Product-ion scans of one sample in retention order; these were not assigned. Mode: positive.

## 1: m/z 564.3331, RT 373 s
mz	Relative intensity (%)
123.0435	8
123.0771	5
137.0957	3
139.0750	7
140.0736	3
172.0392	45
173.0421	8
190.0490	100
191.0522	12
197.0781	5
209.0775	4
255.1205	5
267.1181	6
285.1299	4
307.1513	4
308.2629	5
333.1533	3
507.2984	3

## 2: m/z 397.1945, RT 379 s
mz	Relative intensity (%)
95.0859	7
109.1024	10
123.0415	9
123.0791	6
131.0866	5
137.0556	7
139.0755	7
145.0976	8
159.1188	5
163.0733	8
181.0846	8
191.0683	5
199.1489	8
207.1000	5
209.0806	18
221.1523	5
397.1986	100

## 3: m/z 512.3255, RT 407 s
mz	Relative intensity (%)
97.0647	4
123.0433	10
137.0587	6
151.1120	4
177.1142	5
181.0857	5
197.0795	4
209.0780	5
237.1132	4
251.0894	4
251.1269	5
255.1171	5
255.2354	6
283.1197	4
295.1513	5
307.1552	3
312.2834	6
323.1485	4
327.1797	4
455.3040	4
489.2964	5
512.3242	100

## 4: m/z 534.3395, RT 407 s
mz	Relative intensity (%)
89.0620	4
123.0410	6
123.0824	3
125.0190	3
133.0843	4
137.0571	4
181.0817	7
195.0976	4
197.0795	3
211.0931	5
235.1353	3
237.1122	4
249.1057	4
255.1196	4
275.1583	2
362.1136	2
403.1887	3
432.2221	3
531.3254	4
532.3388	2
534.3366	100

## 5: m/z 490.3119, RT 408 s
mz	Relative intensity (%)
98.9769	4
109.1035	4
115.0681	4
119.0860	4
123.0401	14
123.0788	6
124.0875	4
133.0855	8
179.0713	4
181.0830	5
197.0788	4
209.0794	10
211.0971	5
239.0771	5
303.1093	4
345.2275	5
365.1475	4
433.2528	4
435.2372	4
487.3065	5
487.8044	4
490.3106	100

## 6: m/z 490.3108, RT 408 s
mz	Relative intensity (%)
73.0280	4
89.0590	8
97.0658	4
109.0965	4
123.0432	7
123.0800	4
137.0560	5
139.0749	4
165.0513	4
175.0276	4
175.1525	4
181.0820	5
193.0860	7
209.0779	9
211.0929	7
345.2319	4
387.1941	5
403.2126	7
423.2104	4
433.2475	4
487.2984	7
490.3113	100

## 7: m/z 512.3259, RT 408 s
mz	Relative intensity (%)
123.0410	8
123.0801	5
123.1174	3
137.0573	6
149.1339	3
152.0628	3
165.0529	3
175.0250	3
177.0881	3
179.0660	3
181.0815	4
193.0833	3
195.0990	4
209.0780	7
251.1275	3
267.1193	5
312.2897	7
509.2762	3
509.3202	4
509.8198	4
510.3158	3
512.3233	100

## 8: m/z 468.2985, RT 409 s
mz	Relative intensity (%)
80.0519	5
95.0792	4
113.0611	4
123.0411	7
123.0814	7
153.0529	6
159.1139	5
165.0511	5
181.0872	4
193.0821	5
197.0791	4
207.0992	4
209.0821	6
223.0931	9
235.1276	4
267.1197	4
295.1535	4
321.2583	4
381.1899	4
411.2192	10
465.3014	6
468.2981	100

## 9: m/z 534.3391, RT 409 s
mz	Relative intensity (%)
89.0584	3
123.0402	6
133.0879	4
137.0596	4
181.0877	3
183.0646	3
195.0959	4
197.0762	5
209.0762	3
221.1457	3
223.0951	4
255.1218	7
269.1396	3
329.1552	4
330.1535	3
417.3123	3
465.2694	2
475.2631	2
508.2097	7
531.3275	5
532.3322	2
534.3366	100

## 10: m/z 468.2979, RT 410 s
mz	Relative intensity (%)
98.9809	5
123.0424	15
123.0817	14
133.0831	8
137.0561	5
149.0576	5
155.0097	8
159.1184	6
163.0766	6
181.0782	5
195.1015	8
209.0791	12
221.1132	10
223.0955	12
233.0649	6
237.1088	5
267.1176	6
283.1152	6
311.1472	5
465.2989	15
466.2982	8
468.2950	100

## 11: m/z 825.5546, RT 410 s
mz	Relative intensity (%)
121.1012	1
123.0820	1
134.0867	2
137.0560	3
177.0957	1
181.0811	1
209.0769	1
211.0928	1
217.1153	1
223.0901	2
255.1260	1
279.1430	1
329.1552	1
381.1979	1
443.2445	1
636.3889	1
823.3987	1
825.5535	100

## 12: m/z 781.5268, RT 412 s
mz	Relative intensity (%)
123.0412	2
137.0573	2
153.0547	1
165.0493	2
179.1020	1
181.0806	2
195.1000	2
197.0741	2
205.0813	1
209.0791	1
237.1124	1
255.1200	1
267.1237	2
337.1666	1
381.1933	1
407.2064	1
439.2279	1
493.2464	1
524.4998	1
778.4141	1
779.3826	1
781.5279	100

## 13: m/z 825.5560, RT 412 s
mz	Relative intensity (%)
123.0417	5
124.0463	2
137.0563	2
179.1036	2
181.0844	2
197.0793	3
209.0775	3
211.0891	2
223.0975	2
251.1232	2
255.1204	4
293.0933	2
311.1489	2
343.1764	2
385.1832	2
425.2142	2
487.2239	2
503.1732	2
822.5536	2
823.4012	2
823.4566	3
825.5589	100

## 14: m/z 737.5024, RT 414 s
mz	Relative intensity (%)
123.0431	11
137.0577	9
177.0895	4
181.0833	4
193.0825	5
197.0793	7
209.0800	4
223.0924	6
237.1100	6
255.1204	4
295.1504	5
301.1343	4
349.2054	4
351.1827	6
353.1571	4
399.3310	5
403.1970	6
441.1996	5
457.3302	5
735.4407	6
735.7752	5
737.5000	100

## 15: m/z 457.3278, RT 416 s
mz	Relative intensity (%)
119.0847	6
121.0627	6
123.0423	23
123.1149	6
135.1151	4
137.0571	6
139.0731	4
159.1188	5
173.1311	4
181.0819	6
195.0967	6
197.0749	8
198.0888	5
201.1619	4
203.1798	5
237.1095	7
251.1198	3
255.1209	5
267.1187	10
341.1555	4
455.3170	17
457.3294	100

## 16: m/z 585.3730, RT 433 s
mz	Relative intensity (%)
123.0408	6
123.0807	3
133.0867	3
137.0564	6
177.1117	3
181.0844	7
183.0622	3
193.0851	4
195.0904	3
197.0784	4
209.0789	5
255.1204	3
265.1068	3
267.1200	3
285.1293	3
297.1298	3
311.1455	5
313.1705	3
321.2355	3
583.2686	6
583.3557	3
585.3730	100

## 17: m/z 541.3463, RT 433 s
mz	Relative intensity (%)
89.0586	3
121.0638	3
123.0415	5
133.0840	3
137.0557	4
159.1135	3
177.0864	4
177.1129	3
181.0874	3
188.1011	3
193.0816	4
195.0968	3
209.0781	5
211.0957	4
223.0946	6
237.1092	5
251.1258	3
295.1494	3
311.1475	4
539.2309	3
539.2759	6
541.3457	100

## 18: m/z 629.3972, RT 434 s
mz	Relative intensity (%)
123.0415	16
133.0866	7
137.0569	10
138.0644	4
179.1072	4
181.0853	7
193.0831	7
197.0780	6
209.0759	8
237.1095	4
251.1225	9
295.1545	6
309.1703	5
311.1478	5
321.2429	6
327.1817	4
329.1563	19
351.2155	5
369.1937	5
627.2972	8
627.4260	7
629.3989	100

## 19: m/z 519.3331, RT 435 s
mz	Relative intensity (%)
109.1033	8
115.0742	5
123.0386	6
133.0857	5
135.0408	4
137.0594	6
149.0571	4
149.0976	5
169.0869	4
181.0822	8
195.0964	4
223.0932	5
235.1339	5
239.1268	5
255.1185	10
277.0922	4
321.2398	10
337.2078	4
355.2121	5
517.3020	5
517.3743	69
519.3312	100

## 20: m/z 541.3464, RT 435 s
mz	Relative intensity (%)
89.0580	3
123.0415	7
133.0844	3
137.0552	3
177.1136	3
195.1003	5
223.0873	3
237.1083	3
238.1202	3
239.0824	3
267.1179	4
283.1214	4
295.1500	4
321.2371	4
351.2140	3
453.2133	3
538.2476	3
538.3408	3
539.2233	3
539.2896	3
539.3420	5
541.3431	100

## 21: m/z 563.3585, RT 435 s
mz	Relative intensity (%)
89.0589	5
111.0793	5
123.0421	8
133.0861	5
137.0954	4
193.0827	10
209.0802	9
211.0898	3
255.1189	4
265.1039	8
267.1192	15
271.1208	4
285.1408	3
295.1114	4
295.1498	5
319.1492	4
321.2393	9
322.2444	5
523.2537	4
561.3023	5
561.3997	39
563.3580	100

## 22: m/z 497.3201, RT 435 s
mz	Relative intensity (%)
121.0632	10
123.0407	17
131.0878	11
151.0742	9
163.0737	6
179.1076	12
181.0800	9
193.0864	9
197.0782	13
211.0932	8
237.1104	12
251.1266	7
295.1455	6
321.2373	11
337.2116	7
351.1731	7
355.2131	8
367.1694	8
494.3092	14
495.2575	7
495.3442	28
497.3204	100

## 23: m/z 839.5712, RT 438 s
mz	Relative intensity (%)
123.0412	3
133.0837	1
179.0669	2
181.0856	4
197.0778	4
209.0800	2
251.1212	2
253.1027	2
255.1207	3
267.1167	2
269.1348	2
295.1498	2
311.1456	2
321.2401	2
327.1393	2
329.1490	3
341.1558	1
351.1717	2
385.1867	2
443.2318	2
837.4756	1
839.5717	100

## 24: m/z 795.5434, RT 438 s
mz	Relative intensity (%)
123.0424	1
123.0781	1
137.0573	1
177.0906	1
211.0952	1
265.1002	2
267.1164	2
279.1226	1
293.1325	1
297.1331	1
321.2399	1
323.1838	1
329.1618	1
337.1606	1
369.1989	2
385.1858	2
409.2241	1
437.2173	1
441.2104	2
497.3444	1
499.2550	2
795.5462	100

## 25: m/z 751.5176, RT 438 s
mz	Relative intensity (%)
123.0415	4
179.0673	1
181.0853	3
209.0774	2
251.0883	2
251.1266	1
295.1456	2
321.2416	1
329.1635	2
343.2223	3
349.1595	2
357.1545	2
373.1931	2
373.2258	1
395.1639	2
401.1759	1
415.2007	2
417.2622	1
455.3348	2
749.3690	2
749.5065	2
751.5186	100

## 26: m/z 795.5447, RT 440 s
mz	Relative intensity (%)
123.0409	4
169.0893	2
177.0874	2
179.0674	4
181.0855	2
221.1153	1
237.0775	1
253.1008	2
255.1241	2
271.1200	2
281.1367	2
309.1331	2
311.1537	2
321.2424	2
343.2161	1
367.1759	2
379.1711	1
477.2372	1
497.2270	2
536.5175	2
793.4355	2
795.5463	100

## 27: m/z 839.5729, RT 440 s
mz	Relative intensity (%)
113.0625	2
123.0435	2
157.0184	3
181.0825	4
195.0989	6
197.0753	4
209.0767	3
211.0938	3
249.1094	2
271.1144	2
281.1325	3
385.3483	2
407.1756	2
437.2128	2
442.2131	3
455.2196	2
457.1992	2
459.2202	3
517.2828	3
524.2446	2
837.5735	2
839.5719	100

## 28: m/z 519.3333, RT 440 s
mz	Relative intensity (%)
123.0427	5
133.0848	4
165.0521	8
180.1119	4
181.0843	11
183.0647	5
193.0825	5
195.1011	5
223.0924	8
237.1096	7
255.1166	10
261.1837	4
277.1398	5
295.1479	5
297.1242	4
321.2402	4
435.2914	4
459.2242	4
517.3081	7
517.3781	16
519.3325	100

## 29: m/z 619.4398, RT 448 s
mz	Relative intensity (%)
123.0422	4
181.0810	4
245.9346	4
287.9458	3
289.9432	7
331.9552	10
349.9615	3
351.9603	9
352.9464	3
371.9671	4
393.9715	22
413.9781	11
415.9733	13
416.9579	4
455.9850	13
457.9857	5
475.9948	18
477.9913	38
540.0067	91
541.0060	8
558.0169	32
619.4397	100

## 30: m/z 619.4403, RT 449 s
mz	Relative intensity (%)
181.0827	3
197.0790	4
269.9372	5
289.9452	7
311.9452	3
329.9576	4
331.9528	9
351.9636	7
353.9544	3
393.9721	19
395.9667	5
413.9773	12
415.9743	16
416.9555	3
455.9918	14
457.9847	6
475.9947	13
477.9897	35
540.0072	90
541.0026	8
558.0158	27
619.4393	100

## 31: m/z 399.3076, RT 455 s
mz	Relative intensity (%)
109.0624	8
109.1014	17
111.0808	6
123.0410	15
123.0812	14
137.0585	7
159.1137	6
163.1149	8
165.0524	7
168.0370	6
171.0136	6
177.0901	8
179.0665	6
209.0805	22
235.0906	6
237.1105	7
251.0983	7
255.1170	8
270.1227	8
287.1283	6
365.1516	6
399.3082	100

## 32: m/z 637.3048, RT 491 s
mz	Relative intensity (%)
123.0405	15
147.1136	11
197.0804	17
239.0487	9
295.1090	13
295.1523	11
323.1458	12
329.1562	13
337.0230	23
351.1427	9
393.0852	43
525.1768	46
526.1815	18
552.2740	88
553.2705	27
554.2871	9
579.2623	11
581.2448	100
582.2452	44
583.2509	14
635.4597	9
637.3014	32

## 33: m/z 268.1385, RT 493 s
mz	Relative intensity (%)
123.0402	10
123.0820	11
188.0857	13
189.0935	18
194.0838	12
195.0911	31
196.0992	22
202.0995	70
203.1069	50
204.1117	16
209.1073	76
210.1134	31
211.1194	22
216.0973	50
217.1207	11
218.1279	14
223.1064	21
224.1151	24
230.1109	14
231.1379	11
238.1272	100
245.1387	12

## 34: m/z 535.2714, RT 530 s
mz	Relative intensity (%)
123.0413	14
137.0561	12
179.0663	5
181.0820	8
183.0630	5
193.0838	4
195.0985	6
197.0785	14
209.0779	5
211.0927	7
237.1101	6
251.1243	6
255.1208	15
269.1368	4
271.1118	4
329.1545	5
343.1721	4
403.1891	5
507.2755	4
533.2555	6
533.3755	8
535.2698	100

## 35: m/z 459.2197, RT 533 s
mz	Relative intensity (%)
121.0625	31
123.0412	100
137.0569	50
138.0630	28
165.0528	30
179.0658	18
179.1068	15
181.0827	39
183.0621	64
195.0989	26
197.0774	59
209.0772	17
211.0937	20
223.0927	16
237.1098	25
251.1255	15
253.1029	15
255.1194	87
267.1215	17
269.1355	34
329.1580	32
459.2216	15

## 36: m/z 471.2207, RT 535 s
mz	Relative intensity (%)
123.0420	100
137.0565	37
165.0519	20
179.1047	26
181.0836	63
183.0633	22
193.0828	31
195.1001	31
197.0790	44
207.1003	32
209.0780	94
210.0819	21
211.0934	23
223.0925	45
237.1087	38
255.1217	31
267.1206	46
281.1338	27
283.1152	21
341.1590	31
469.2407	23
471.2249	22

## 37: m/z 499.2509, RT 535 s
mz	Relative intensity (%)
123.0418	100
137.0583	45
177.0877	18
179.0691	34
181.0824	70
183.0638	27
193.0830	41
195.0966	30
197.0780	43
209.0779	28
211.0919	23
223.0932	40
235.1294	24
237.1111	54
239.0901	19
239.1248	20
251.1266	31
255.1203	28
295.1483	34
311.1471	21
497.2699	27
499.2501	24

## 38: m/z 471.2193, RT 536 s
mz	Relative intensity (%)
123.0420	100
137.0556	28
165.0508	20
179.0672	15
179.1068	16
181.0853	47
183.0625	17
193.0813	37
195.0994	15
197.0779	29
207.1002	18
209.0775	77
223.0962	22
237.1119	15
251.0889	16
251.1244	16
255.1191	27
267.1206	44
281.1354	26
311.1455	19
341.1540	20
469.2418	39

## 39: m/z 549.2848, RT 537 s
mz	Relative intensity (%)
123.0406	4
137.0583	2
181.0825	3
183.0631	1
193.0818	1
195.0994	2
197.0775	3
207.0993	1
209.0780	2
211.0932	2
237.1084	2
251.1221	1
255.1223	2
462.2435	2
475.2490	1
476.2592	3
487.4075	1
506.2675	1
521.2928	5
522.2993	2
546.4584	1
549.2859	100

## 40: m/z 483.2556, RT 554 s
mz	Relative intensity (%)
123.0410	88
123.0800	37
137.0559	35
163.0743	37
177.0915	46
179.0673	38
179.1016	34
181.0834	64
193.0820	36
195.0995	53
197.0755	34
209.0810	44
223.0944	32
235.1294	56
237.1081	100
251.1229	47
255.1193	41
277.1429	45
295.1535	58
351.1801	41
481.2641	47
483.2498	55

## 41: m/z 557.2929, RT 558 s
mz	Relative intensity (%)
123.0412	100
137.0569	48
177.0864	15
179.0665	26
179.1036	16
181.0827	38
193.0892	16
195.0991	31
197.0785	31
223.0935	17
235.1341	21
237.1119	46
239.0881	21
251.1247	39
255.1188	33
267.1191	17
271.1152	17
295.1499	35
313.1598	16
329.1539	16
555.2794	26
555.3163	26

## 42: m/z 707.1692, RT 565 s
mz	Relative intensity (%)
123.0416	23
137.0561	12
181.0831	15
183.0625	10
193.0818	13
197.0789	13
209.0758	12
211.0963	10
237.1113	13
251.1267	10
255.1182	10
271.1127	11
295.1530	11
311.1501	13
329.1571	14
343.1740	12
367.2089	8
705.3746	10
705.4330	9
705.4953	9
705.5510	9
707.1697	100

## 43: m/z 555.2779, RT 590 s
mz	Relative intensity (%)
123.0420	100
137.0557	26
181.0826	61
193.0834	24
195.0993	35
197.0770	46
209.0756	39
223.0957	23
235.1296	32
237.1111	48
251.1261	38
253.1036	29
255.1205	34
267.1210	26
295.1524	46
307.1512	23
311.1431	38
313.1666	25
325.1592	22
329.1516	24
351.1760	24
553.2827	27

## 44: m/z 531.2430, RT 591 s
mz	Relative intensity (%)
123.0424	47
137.0560	29
179.0679	16
181.0833	21
183.0617	10
193.0825	13
195.0995	18
197.0789	30
209.0783	21
211.0957	12
237.1104	13
251.0852	9
251.1286	10
255.1193	41
267.1209	17
283.1162	8
295.1522	8
311.1472	8
329.1619	10
343.1671	9
529.2662	17
529.4592	100

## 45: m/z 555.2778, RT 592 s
mz	Relative intensity (%)
123.0411	100
137.0558	26
165.0518	25
179.0688	29
181.0830	49
193.0827	37
195.0990	31
197.0769	29
209.0784	33
221.1151	23
223.0927	39
235.1307	25
237.1109	41
251.1250	39
255.1176	28
279.1232	23
295.1148	23
295.1543	24
313.1624	23
351.1735	21
552.6335	21
553.2677	29

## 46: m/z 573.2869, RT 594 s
mz	Relative intensity (%)
123.0415	100
137.0584	57
181.0827	54
183.0625	29
195.0990	51
197.0784	51
209.0765	35
211.0910	31
221.1176	19
223.0918	36
237.1092	59
251.1292	23
253.1052	28
253.1395	21
255.1197	53
267.1207	29
295.1537	29
311.1486	35
313.1617	29
329.1567	56
571.3066	30
571.4601	27

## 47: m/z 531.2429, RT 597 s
mz	Relative intensity (%)
123.0423	81
137.0577	42
165.0537	14
179.0685	29
179.1008	16
181.0838	31
195.0990	26
197.0786	48
209.0785	32
211.0936	30
221.1170	14
237.1098	25
251.1262	21
253.1032	14
255.1198	61
262.2502	40
269.1369	15
325.1640	17
329.1571	15
339.1788	19
529.2789	20
529.4577	100

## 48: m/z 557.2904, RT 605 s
mz	Relative intensity (%)
123.0417	100
137.0577	26
165.0525	22
179.1029	22
181.0837	72
193.0821	24
195.0993	46
197.0768	23
209.0783	29
211.0928	22
223.0968	23
237.1096	50
251.1252	26
252.2710	49
255.1177	23
267.2329	43
270.2801	44
295.1510	49
313.1619	22
536.5031	74
538.5164	41
557.2935	33

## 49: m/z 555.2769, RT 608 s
mz	Relative intensity (%)
123.0412	68
137.0564	34
179.0668	23
181.0836	54
193.0802	22
195.0987	28
197.0778	30
223.0927	24
235.1302	28
237.1109	46
251.1252	23
252.2682	49
253.1042	23
253.2184	26
267.2327	39
270.2802	27
284.2944	28
295.1518	27
536.5032	100
537.5070	38
538.5186	44
555.2814	23

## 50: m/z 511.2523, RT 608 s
mz	Relative intensity (%)
121.0612	25
123.0417	100
137.0560	37
163.0717	25
181.0831	67
193.0816	20
195.0976	36
197.0774	23
209.0770	34
237.1073	49
242.2494	36
251.1247	30
252.2699	31
253.1035	20
265.1067	22
267.1217	34
270.2779	66
325.1631	24
494.4947	60
495.4908	24
509.2639	37
511.2542	22

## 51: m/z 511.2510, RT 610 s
mz	Relative intensity (%)
123.0425	77
137.0558	27
177.0866	22
179.1043	24
181.0829	44
193.0820	30
197.0783	29
207.1009	21
209.0778	34
211.0937	21
221.1120	19
237.1109	22
242.2469	51
252.2677	48
267.1229	25
270.2784	76
284.2939	27
311.1439	22
494.4938	100
495.4978	41
509.2388	23
511.2477	21

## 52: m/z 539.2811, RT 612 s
mz	Relative intensity (%)
123.0418	100
137.0571	28
177.0876	26
179.0680	40
181.0840	49
193.0835	32
195.0987	45
197.0788	35
209.0777	55
221.1132	33
223.0939	27
235.1296	28
237.1088	68
262.2523	99
270.2780	45
279.1221	25
295.1142	25
295.1524	34
524.5027	68
537.2897	32
537.3308	25
539.2859	29

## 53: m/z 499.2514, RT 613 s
mz	Relative intensity (%)
121.0625	26
123.0410	100
137.0573	48
177.0884	29
179.0676	26
181.0828	82
193.0832	43
195.0987	48
197.0755	40
209.0783	30
223.0930	40
235.1285	23
237.1094	70
251.1237	26
253.1054	23
255.1208	56
267.1208	30
295.1513	44
309.1668	21
311.1434	24
369.1885	32
497.2709	27

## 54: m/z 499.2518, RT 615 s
mz	Relative intensity (%)
121.0628	17
123.0418	100
137.0578	29
139.0724	17
177.0890	17
179.0681	36
179.1062	22
181.0828	62
183.0609	26
193.0834	28
195.0975	39
197.0774	34
209.0778	28
223.0924	24
237.1089	46
251.1277	19
255.1201	52
267.1190	28
295.1501	34
369.1853	27
497.2346	17
497.2709	36

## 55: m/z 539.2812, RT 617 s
mz	Relative intensity (%)
121.0633	6
123.0414	14
177.0887	5
181.0836	10
193.0842	7
195.0991	5
209.0780	9
211.0915	5
221.1153	6
237.1082	12
250.2543	9
256.2651	5
262.2528	100
263.2570	20
270.2768	6
279.1232	5
280.2635	21
281.2661	5
295.1498	10
524.5032	9
537.2695	6
539.2812	6

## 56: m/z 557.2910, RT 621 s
mz	Relative intensity (%)
123.0419	93
137.0570	45
181.0842	100
183.0609	27
193.0837	29
195.0994	45
197.0787	58
221.1142	25
223.0944	33
235.1293	25
237.1090	64
251.1257	29
253.1062	27
253.1405	27
255.1178	35
267.1219	28
293.1728	24
295.1486	38
311.1469	26
313.1609	25
555.2778	27
557.2927	39

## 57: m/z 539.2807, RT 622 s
mz	Relative intensity (%)
123.0413	76
137.0553	17
177.0881	19
179.0705	20
181.0832	49
193.0815	36
195.0991	27
209.0769	20
221.1159	19
223.0914	19
235.1308	18
237.1087	46
251.1257	18
262.2518	100
263.2556	22
267.1212	24
280.2609	22
293.1358	18
295.1531	35
537.2670	30
537.3021	31
539.2811	24

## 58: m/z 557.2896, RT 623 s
mz	Relative intensity (%)
123.0421	100
137.0571	49
181.0840	69
183.0621	20
193.0837	30
195.0985	44
197.0796	47
209.0781	50
221.1140	20
223.0937	49
237.1087	56
251.1235	20
253.1043	24
253.1393	19
255.1218	52
295.1514	43
297.1309	19
311.1464	23
329.1576	19
538.5217	21
555.3102	25
557.2955	28

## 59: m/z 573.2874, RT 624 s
mz	Relative intensity (%)
123.0419	87
137.0565	49
181.0834	54
183.0614	21
193.0836	19
195.0989	38
197.0786	45
209.0773	23
223.0913	27
237.1084	41
255.1206	56
267.1199	19
269.1344	18
284.2932	19
295.1507	21
313.1613	19
329.1556	47
552.5397	22
571.3110	24
571.4342	55
571.5023	100
573.2903	18

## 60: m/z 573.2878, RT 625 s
mz	Relative intensity (%)
123.0426	67
137.0580	29
181.0826	72
183.0633	21
193.0825	26
195.0983	35
197.0782	59
209.0781	31
223.0938	27
237.1092	46
251.1224	20
255.1195	30
269.1352	26
295.1518	36
311.1472	25
313.1618	26
325.1622	25
329.1558	54
552.5356	36
571.4325	29
571.5057	100
573.2933	31

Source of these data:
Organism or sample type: Ceratotherium simum simum
Mass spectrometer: maXis
Preparation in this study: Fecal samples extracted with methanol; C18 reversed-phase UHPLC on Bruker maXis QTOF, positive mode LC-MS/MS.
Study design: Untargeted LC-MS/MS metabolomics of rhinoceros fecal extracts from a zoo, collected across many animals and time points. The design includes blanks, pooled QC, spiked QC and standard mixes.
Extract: methanol
Material: feces
Method: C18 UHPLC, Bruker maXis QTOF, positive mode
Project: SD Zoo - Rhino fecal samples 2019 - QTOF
